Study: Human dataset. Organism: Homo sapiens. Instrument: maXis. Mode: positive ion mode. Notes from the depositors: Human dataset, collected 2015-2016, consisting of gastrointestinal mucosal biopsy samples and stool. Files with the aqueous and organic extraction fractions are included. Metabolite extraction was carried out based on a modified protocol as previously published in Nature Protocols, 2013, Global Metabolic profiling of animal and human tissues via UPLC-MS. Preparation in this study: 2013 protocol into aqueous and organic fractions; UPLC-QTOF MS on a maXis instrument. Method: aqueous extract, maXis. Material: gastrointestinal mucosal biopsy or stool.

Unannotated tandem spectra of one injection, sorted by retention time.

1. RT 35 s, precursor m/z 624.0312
msms <- data.frame(m_z = c(393.969, 413.975, 455.985, 475.992, 477.987, 540.005, 558.015, 622.029, 624.031),
  i = c(3, 2, 2, 2, 4, 11, 3, 100, 2))

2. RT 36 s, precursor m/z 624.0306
msms <- data.frame(m_z = c(393.969, 455.986, 475.991, 477.987, 540.004, 558.014, 622.029),
  i = c(3, 2, 3, 5, 13, 4, 100))

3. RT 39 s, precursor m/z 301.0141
msms <- data.frame(m_z = c(107.059, 108.068, 169.062, 185.081, 186.088, 187.092, 204.031, 206.029, 221.058, 223.055),
  i = c(9, 25, 9, 43, 100, 8, 16, 7, 54, 18))

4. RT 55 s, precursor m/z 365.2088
msms <- data.frame(m_z = c(130.086, 141.100, 147.110, 157.096, 185.090, 185.164, 238.116, 262.138, 284.123, 333.174),
  i = c(40, 31, 32, 54, 63, 36, 30, 100, 80, 39))

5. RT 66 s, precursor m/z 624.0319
msms <- data.frame(m_z = c(393.968, 413.975, 455.986, 475.992, 477.989, 540.004, 558.015, 622.029, 624.033),
  i = c(4, 3, 3, 3, 5, 12, 4, 100, 2))

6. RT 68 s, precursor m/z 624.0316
msms <- data.frame(m_z = c(393.969, 455.985, 475.992, 477.987, 540.005, 558.015, 622.029, 624.030),
  i = c(3, 2, 3, 5, 13, 4, 100, 2))

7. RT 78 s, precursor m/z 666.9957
msms <- data.frame(m_z = c(352.990, 393.977, 415.968, 455.976, 540.003, 558.009, 622.026, 622.109, 623.030, 624.034),
  i = c(4, 4, 3, 3, 11, 5, 100, 7, 16, 4))

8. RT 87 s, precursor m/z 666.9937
msms <- data.frame(m_z = c(152.059, 413.971, 477.984, 540.002, 558.010, 622.026, 622.096, 622.141, 623.030, 624.036),
  i = c(4, 3, 3, 13, 5, 100, 4, 4, 18, 5))

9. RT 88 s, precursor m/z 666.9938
msms <- data.frame(m_z = c(196.114, 351.967, 436.524, 508.864, 540.004, 558.013, 622.025, 622.129, 623.029, 624.050),
  i = c(2, 3, 3, 2, 14, 6, 100, 3, 26, 8))

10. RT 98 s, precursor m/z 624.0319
msms <- data.frame(m_z = c(393.969, 455.985, 475.991, 477.987, 540.005, 558.014, 622.029, 624.032),
  i = c(3, 3, 3, 5, 11, 4, 100, 2))

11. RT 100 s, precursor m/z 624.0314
msms <- data.frame(m_z = c(393.971, 413.975, 455.986, 475.993, 477.987, 540.004, 558.014, 622.029, 624.031),
  i = c(3, 2, 3, 3, 6, 12, 4, 100, 2))

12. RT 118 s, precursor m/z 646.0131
msms <- data.frame(m_z = c(136.059, 201.039, 320.107, 365.156, 382.985, 406.421, 517.297, 519.252, 567.224, 644.008),
  i = c(9, 9, 9, 10, 10, 9, 9, 10, 10, 100))

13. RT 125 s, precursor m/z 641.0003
msms <- data.frame(m_z = c(271.081, 308.989, 473.684, 518.021, 539.996, 542.000, 582.016, 602.022, 619.945, 622.028),
  i = c(19, 18, 19, 27, 18, 19, 24, 100, 22, 20))

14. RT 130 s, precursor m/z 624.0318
msms <- data.frame(m_z = c(393.969, 455.985, 475.991, 477.987, 540.004, 558.016, 622.029, 624.030),
  i = c(3, 3, 3, 5, 12, 4, 100, 2))

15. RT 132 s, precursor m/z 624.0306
msms <- data.frame(m_z = c(393.970, 413.975, 455.985, 475.991, 477.988, 540.005, 558.015, 622.029, 624.031),
  i = c(3, 2, 3, 3, 4, 11, 4, 100, 2))

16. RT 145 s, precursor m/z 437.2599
msms <- data.frame(m_z = c(112.087, 129.102, 130.086, 147.109, 173.127, 211.151, 253.163, 258.142, 371.235, 399.234),
  i = c(24, 83, 48, 32, 27, 30, 63, 26, 25, 100))

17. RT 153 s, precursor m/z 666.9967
msms <- data.frame(m_z = c(152.059, 171.117, 331.955, 476.000, 477.985, 479.006, 540.004, 602.017, 622.027, 623.030),
  i = c(6, 5, 6, 5, 13, 5, 14, 8, 100, 12))

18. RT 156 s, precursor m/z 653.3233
msms <- data.frame(m_z = c(115.087, 120.080, 150.084, 158.095, 175.117, 187.140, 259.138, 286.153, 360.184, 653.322),
  i = c(19, 39, 17, 28, 29, 18, 28, 17, 27, 100))

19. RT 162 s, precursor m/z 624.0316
msms <- data.frame(m_z = c(393.970, 415.971, 455.986, 475.992, 477.988, 540.005, 558.015, 622.029, 624.032),
  i = c(3, 2, 3, 3, 5, 12, 4, 100, 3))

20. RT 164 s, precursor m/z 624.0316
msms <- data.frame(m_z = c(393.969, 455.984, 475.991, 477.987, 540.005, 558.015, 622.029),
  i = c(3, 2, 3, 5, 11, 4, 100))

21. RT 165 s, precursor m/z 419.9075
msms <- data.frame(m_z = c(129.100, 143.081, 173.126, 201.125, 205.100, 214.115, 258.105, 267.142, 371.194, 375.217),
  i = c(53, 39, 100, 31, 22, 24, 21, 27, 21, 24))

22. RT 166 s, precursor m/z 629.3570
msms <- data.frame(m_z = c(129.106, 143.080, 173.128, 186.123, 201.124, 214.117, 218.149, 226.117, 257.172, 272.156),
  i = c(30, 24, 100, 25, 89, 39, 29, 22, 25, 78))

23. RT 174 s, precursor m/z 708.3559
msms <- data.frame(m_z = c(110.070, 129.102, 130.105, 187.067, 231.093, 240.133, 241.080, 471.734, 480.245, 603.019),
  i = c(23, 100, 29, 25, 28, 44, 25, 36, 29, 26))

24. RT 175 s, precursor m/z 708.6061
msms <- data.frame(m_z = c(129.102, 183.152, 185.091, 187.070, 195.112, 216.136, 217.082, 258.106, 258.147, 471.724),
  i = c(100, 25, 28, 25, 29, 28, 26, 24, 25, 21))

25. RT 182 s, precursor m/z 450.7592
msms <- data.frame(m_z = c(129.101, 136.073, 156.104, 175.118, 201.121, 215.102, 228.133, 229.116, 275.171, 297.152),
  i = c(100, 43, 51, 40, 61, 60, 52, 57, 71, 45))

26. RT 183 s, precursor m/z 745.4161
msms <- data.frame(m_z = c(126.059, 225.123, 243.136, 253.165, 296.204, 399.232, 453.287, 602.017, 617.363, 745.418),
  i = c(7, 10, 11, 15, 8, 9, 9, 8, 8, 100))

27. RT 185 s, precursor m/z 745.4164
msms <- data.frame(m_z = c(244.128, 253.165, 276.095, 340.190, 382.207, 399.241, 622.019, 674.828, 743.430, 745.416),
  i = c(9, 13, 8, 8, 16, 16, 13, 8, 8, 100))

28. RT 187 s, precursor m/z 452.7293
msms <- data.frame(m_z = c(110.072, 119.049, 120.079, 129.102, 136.075, 157.061, 158.093, 172.109, 175.115, 442.277),
  i = c(23, 26, 20, 24, 100, 19, 21, 22, 20, 65))

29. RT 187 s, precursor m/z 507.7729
msms <- data.frame(m_z = c(110.071, 129.100, 136.075, 164.118, 173.094, 175.119, 215.136, 417.247, 488.276, 493.254),
  i = c(41, 50, 100, 38, 39, 83, 37, 33, 36, 34))

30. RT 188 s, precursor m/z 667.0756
msms <- data.frame(m_z = c(110.070, 129.101, 152.057, 155.080, 173.128, 201.120, 242.184, 368.119, 622.023, 623.025),
  i = c(24, 83, 19, 20, 21, 19, 17, 24, 100, 21))
